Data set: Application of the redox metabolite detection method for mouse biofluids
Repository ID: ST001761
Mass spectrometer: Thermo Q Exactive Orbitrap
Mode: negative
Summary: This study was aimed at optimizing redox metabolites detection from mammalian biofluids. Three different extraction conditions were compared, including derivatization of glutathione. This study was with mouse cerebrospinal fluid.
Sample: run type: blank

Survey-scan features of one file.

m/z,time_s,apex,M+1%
128.998,1124,1.4e5,-
93.036,1124,1.3e5,-
133.946,1124,1.0e5,-
140.980,1124,9.8e4,-
105.021,1124,9.3e4,-
95.981,1124,8.1e4,-
172.972,1126,1.7e5,-
194.954,1126,8.1e4,-
168.014,1126,3.2e4,-
199.100,1126,3.1e4,-
94.994,1129,3.9e5,-
232.939,1129,3.1e4,-
89.026,1130,2.0e5,-
115.041,1130,1.2e5,-
80.966,1130,9.2e4,-
96.979,1130,5.5e4,-
76.971,1132,1.5e5,-
135.947,1132,1.4e5,-
297.156,1132,2.8e4,-
94.985,1133,4.0e4,-
172.972,1135,1.8e5,-
90.972,1135,1.8e5,-
88.005,1135,7.6e4,-
250.950,1136,2.1e5,-
151.042,1136,9.0e4,-
166.056,1136,6.2e4,-
294.137,1136,3.5e4,-
394.969,1137,2.2e5,15
94.994,1138,3.9e5,-
90.972,1139,1.7e5,-
128.036,1139,1.4e5,-
117.021,1139,1.4e5,-
87.046,1139,1.3e5,-
128.998,1139,1.3e5,-
120.973,1139,1.1e5,-
135.972,1141,2.4e5,-
94.994,1142,3.7e5,-
198.956,1142,4.6e4,-
117.057,1142,3.0e4,-
168.084,1144,9.0e4,-
129.057,1144,8.3e4,-
96.978,1144,5.4e4,-
100.987,1145,1.9e5,-
128.037,1145,1.4e5,-
154.961,1145,1.2e5,-
93.036,1145,1.2e5,-
80.966,1145,9.5e4,-
102.057,1145,7.8e4,-
161.011,1145,4.3e4,-
154.974,1145,3.4e4,-
159.068,1145,2.8e4,-
115.078,1147,3.6e5,-
121.031,1147,3.3e5,-
89.025,1147,2.3e5,-
129.093,1147,1.6e5,9
101.062,1147,1.5e5,-
87.046,1147,1.4e5,-
115.041,1147,1.2e5,-
133.089,1147,8.9e4,-
101.025,1147,8.0e4,-
137.942,1147,6.4e4,-
250.155,1147,2.9e4,-
156.945,1148,1.4e5,-
135.947,1150,1.6e5,-
121.031,1151,2.9e5,-
151.042,1151,1.0e5,-
96.979,1151,5.8e4,-
332.902,1151,5.3e4,-
394.971,1153,1.8e5,19
76.971,1153,1.2e5,-
93.036,1153,9.8e4,-
129.058,1153,8.0e4,-
166.057,1153,6.6e4,-
107.051,1153,3.2e4,-
89.026,1154,2.0e5,-
90.973,1154,1.5e5,-
212.077,1154,2.8e4,-
94.994,1156,3.9e5,-
135.032,1156,2.1e5,-
116.930,1156,9.1e4,-
122.969,1156,7.7e4,-
126.906,1156,3.1e4,-
133.946,1157,8.0e4,-
171.141,1159,2.8e5,-
171.104,1159,1.1e5,-
137.942,1159,7.2e4,18
100.987,1160,1.8e5,-
90.972,1160,1.5e5,-
101.062,1160,1.5e5,-
154.949,1160,1.0e5,-
114.938,1160,7.9e4,-
105.020,1160,7.7e4,-
129.057,1160,7.0e4,-
223.031,1160,7.0e4,17
96.979,1160,5.2e4,-
168.963,1160,3.2e4,-
135.972,1162,2.8e5,-
154.961,1162,1.2e5,-
135.031,1165,2.1e5,-
129.093,1165,1.4e5,-
